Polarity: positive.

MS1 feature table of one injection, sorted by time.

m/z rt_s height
834.622 834 5.6e1
498.407 834 4.0e1
513.444 834 3.2e1
165.987 834 3.1e1
464.427 834 3.3e1
658.517 835 1.0e2
335.284 835 3.8e1
542.438 835 3.6e1
496.434 835 3.5e1
465.406 836 3.7e1
410.367 836 5.9e1
659.526 836 5.3e1
422.383 836 4.4e1
672.528 836 3.1e1
746.574 837 9.8e1
149.956 837 7.5e1
468.395 837 5.0e1
556.455 837 4.2e1
498.397 837 3.7e1
703.551 837 4.8e1
572.448 837 4.7e1
153.961 837 3.8e1
540.445 837 3.6e1
141.961 838 4.3e1
243.890 838 3.5e1
438.395 838 8.9e1
440.364 838 6.2e1
141.987 839 6.5e1
628.515 839 3.8e1
482.406 839 7.4e1
747.569 839 3.8e1
158.004 839 3.4e1
144.985 839 3.2e1
475.412 839 3.0e1
426.412 839 3.0e1
186.981 840 7.1e1
584.474 840 3.2e1
790.603 840 7.1e1
408.366 840 5.2e1
436.393 840 4.7e1
512.425 840 4.5e1
115.967 841 4.7e1
464.430 841 3.2e1
223.991 841 7.1e1
153.955 841 4.3e1
422.377 841 3.9e1
394.348 841 3.6e1
483.414 841 2.9e1
140.999 842 5.9e1
528.424 842 5.8e1
572.457 842 5.0e1
149.026 842 3.3e1
462.407 842 3.3e1
704.557 842 3.1e1
482.412 843 7.4e1
462.417 843 4.8e1
440.439 843 3.3e1
496.428 843 5.6e1
411.368 843 3.1e1
672.522 843 3.1e1
154.976 844 3.4e1
141.987 844 6.0e1
527.441 844 4.6e1
241.885 844 3.4e1
464.421 844 3.3e1
448.399 844 3.2e1
628.524 844 3.1e1
377.328 845 3.1e1
439.401 845 3.4e1
834.625 846 3.9e1
426.414 846 3.3e1
660.514 846 2.9e1
512.411 847 4.3e1
443.336 847 3.4e1
440.366 847 7.6e1
424.389 847 5.8e1
615.499 847 5.3e1
450.409 847 4.8e1
484.392 848 7.8e1
396.341 848 4.7e1
186.983 848 7.0e1
572.450 848 5.1e1
468.388 848 4.1e1
340.361 848 3.0e1
659.525 849 5.2e1
529.436 849 3.5e1
465.398 849 4.4e1
662.229 849 3.5e1
487.372 849 3.2e1
438.389 850 9.2e1
165.991 850 4.2e1
466.429 850 3.6e1
478.444 850 3.1e1
678.257 851 3.6e1
747.573 851 4.2e1
284.914 851 3.8e1
485.391 852 3.3e1
512.429 853 4.0e1
439.399 853 3.7e1
542.434 853 3.5e1
424.378 854 5.7e1
380.337 854 4.0e1
421.361 854 3.7e1
241.889 854 3.6e1
672.534 854 3.5e1
144.987 854 3.3e1
356.392 854 5.5e1
703.544 854 4.7e1
396.345 854 4.5e1
678.265 854 4.2e1
156.995 854 3.4e1
584.476 854 3.1e1
223.990 855 8.0e1
141.986 855 6.6e1
377.330 855 3.7e1
600.485 855 3.6e1
483.412 855 3.4e1
661.237 855 1.1e2
186.983 855 8.9e1
454.374 855 4.6e1
394.352 855 3.9e1
475.416 855 3.0e1
716.566 856 4.1e1
498.407 857 4.3e1
243.888 857 4.3e1
143.963 857 7.7e1
408.368 857 5.8e1
476.423 857 4.3e1
615.499 858 4.6e1
422.377 858 3.7e1
556.448 858 3.6e1
174.960 858 3.1e1
145.957 858 3.1e1
540.448 859 4.8e1
542.443 859 4.6e1
487.369 859 4.2e1
149.026 859 3.8e1
496.425 859 5.8e1
527.436 859 4.8e1
616.471 859 3.3e1
223.993 860 7.7e1
141.961 860 5.5e1
628.503 860 4.1e1
145.960 860 3.0e1
512.426 861 4.5e1
484.390 861 7.8e1
584.469 861 3.5e1
144.984 861 3.2e1
165.989 862 3.5e1
475.424 862 3.4e1
542.431 862 3.3e1
490.443 862 3.1e1
410.361 862 6.9e1
443.338 862 4.0e1
142.994 862 3.7e1
672.529 862 3.4e1
480.458 862 3.1e1
512.416 863 4.6e1
158.969 863 4.3e1
427.391 863 4.3e1
424.374 864 5.7e1
356.394 864 3.0e1
410.357 864 6.0e1
424.385 864 5.4e1
483.419 864 4.2e1
394.349 864 3.2e1
586.477 864 3.0e1
408.375 865 5.6e1
478.444 865 4.6e1
436.397 865 3.7e1
423.349 865 3.4e1
526.439 866 1.1e2
790.601 866 4.0e1
439.407 866 3.0e1
476.426 866 4.5e1
335.280 866 4.0e1
284.912 866 3.4e1
716.557 866 3.0e1
540.447 867 5.4e1
438.393 867 9.6e1
485.396 867 3.1e1
479.442 868 3.1e1
440.363 868 5.9e1
158.965 868 3.3e1
498.414 869 4.8e1
439.399 869 4.2e1
153.955 869 3.8e1
586.473 869 3.1e1
186.981 869 8.1e1
703.553 869 3.0e1
746.572 870 5.1e1
530.474 870 4.3e1
600.477 870 3.7e1
659.521 870 3.5e1
452.409 871 9.1e1
421.357 871 4.7e1
379.305 871 3.4e1
485.388 871 3.1e1
151.953 871 3.4e1
364.343 871 3.3e1
504.462 871 3.2e1
452.416 872 1.0e2
572.457 872 5.8e1
427.392 872 4.8e1
443.342 872 4.1e1
313.912 872 3.2e1
480.453 872 4.2e1
527.435 872 3.1e1
615.494 873 4.4e1
492.455 873 3.8e1
616.475 873 3.7e1
379.313 873 3.7e1
427.385 873 4.0e1
658.519 874 9.3e1
141.962 874 5.8e1
149.956 874 5.7e1
476.430 874 5.0e1
335.283 874 4.8e1
445.325 874 3.4e1
143.964 875 8.1e1
498.409 875 5.8e1
512.426 875 5.5e1
241.887 875 4.5e1
401.292 875 3.6e1
367.197 875 3.4e1
576.559 875 3.1e1
410.356 875 9.0e1
144.987 875 3.5e1
379.307 876 4.1e1
518.484 876 3.5e1
243.889 876 6.5e1
396.343 876 5.1e1
445.334 876 3.6e1
423.354 876 3.2e1
421.351 877 3.0e1
528.424 877 8.8e1
674.488 877 4.5e1
454.444 877 3.7e1
436.397 877 3.5e1
467.445 877 3.4e1
313.908 877 3.0e1
241.891 878 4.5e1
427.392 878 3.8e1
556.456 878 3.8e1
379.315 878 3.6e1
746.572 878 4.5e1
422.380 878 3.9e1
469.331 878 3.2e1
426.407 878 3.1e1
490.442 879 4.6e1
475.415 879 4.5e1
394.351 879 4.1e1
494.468 879 4.1e1
487.380 879 3.6e1
491.441 879 3.3e1
513.428 879 3.0e1
143.962 879 8.1e1
516.462 879 3.3e1
453.425 879 3.0e1
380.338 880 3.9e1
481.455 880 3.9e1
556.439 880 4.3e1
410.361 881 7.1e1
530.469 881 4.1e1
449.382 881 3.5e1
153.958 881 3.0e1
438.397 882 8.2e1
408.367 882 5.7e1
424.371 882 5.3e1
450.410 882 5.3e1
476.425 882 5.0e1
485.400 882 4.1e1
494.485 882 3.9e1
488.426 882 3.0e1
487.390 882 4.1e1
462.420 882 3.6e1
479.439 882 3.3e1
570.471 883 1.0e2
527.441 883 4.4e1
443.347 883 4.0e1
516.471 883 3.8e1
490.442 883 4.9e1
542.439 883 4.8e1
174.962 883 3.8e1
465.426 883 3.4e1
546.495 883 3.3e1
469.325 884 5.6e1
475.424 884 4.3e1
468.386 884 3.9e1
578.572 884 3.7e1
518.475 884 3.7e1
421.360 884 3.4e1
313.904 884 3.1e1
256.266 884 8.9e1
422.369 884 3.2e1
481.462 885 3.9e1
572.441 885 5.2e1
571.469 885 4.7e1
538.532 885 3.7e1
394.358 886 4.3e1
512.417 886 6.0e1
529.437 886 5.5e1
536.520 886 3.9e1
534.503 886 3.6e1
245.881 886 3.0e1
560.530 886 3.0e1
490.449 887 5.7e1
556.461 887 5.5e1
506.468 887 5.3e1
396.344 887 4.8e1
445.334 887 4.3e1
456.454 887 3.2e1
426.409 887 3.1e1
614.501 887 8.6e1
658.532 887 7.3e1
540.454 887 6.7e1
453.415 887 4.6e1
552.552 887 4.2e1
632.608 887 3.0e1
241.886 888 4.9e1
616.480 888 4.4e1
600.487 888 3.6e1
594.593 888 3.1e1
509.489 888 3.1e1
586.479 888 4.5e1
620.623 888 3.6e1
580.582 888 3.4e1
466.436 889 8.3e1
401.300 889 4.7e1
445.325 889 3.8e1
424.380 889 6.4e1
507.477 889 3.7e1
527.430 889 3.5e1
477.423 889 3.1e1
474.408 889 3.0e1
453.424 890 3.7e1
513.429 890 3.5e1
158.966 890 4.3e1
530.470 891 5.6e1
584.484 891 5.1e1
380.332 891 4.4e1
562.532 891 4.1e1
576.548 891 3.6e1
618.595 891 3.3e1
284.915 891 6.1e1
475.416 891 5.6e1
421.351 891 3.7e1
151.953 891 3.4e1
672.530 891 3.2e1
165.991 891 3.1e1
572.449 892 6.0e1
493.466 892 4.4e1
505.463 892 3.3e1
590.562 892 3.2e1
760.591 892 3.0e1
454.380 892 6.5e1
606.612 892 3.3e1
438.390 893 8.0e1
556.457 893 5.4e1
366.321 893 5.3e1
490.443 893 5.2e1
615.506 893 4.4e1
564.555 893 3.9e1
451.404 893 3.9e1
554.560 893 3.6e1
520.487 893 5.3e1
659.524 893 3.1e1
420.351 893 3.0e1
632.625 893 3.0e1
478.444 894 8.3e1
482.478 894 6.0e1
485.396 894 4.6e1
628.521 894 4.6e1
616.471 894 4.5e1
487.386 894 4.2e1
422.371 894 3.8e1
672.542 894 3.6e1
434.369 894 3.4e1
477.425 894 3.1e1
424.372 894 7.8e1
564.541 894 4.8e1
560.517 894 4.1e1
423.341 894 3.9e1
286.911 894 3.1e1
584.495 895 6.5e1
469.460 895 3.6e1
425.381 895 3.5e1
335.288 896 4.4e1
538.542 896 4.4e1
442.443 896 4.1e1
245.887 896 3.9e1
498.409 896 7.1e1
396.347 896 5.4e1
516.453 896 3.7e1
452.412 897 1.1e2
186.982 897 9.5e1
492.456 897 7.5e1
746.569 897 5.0e1
536.527 897 4.2e1
409.362 897 3.5e1
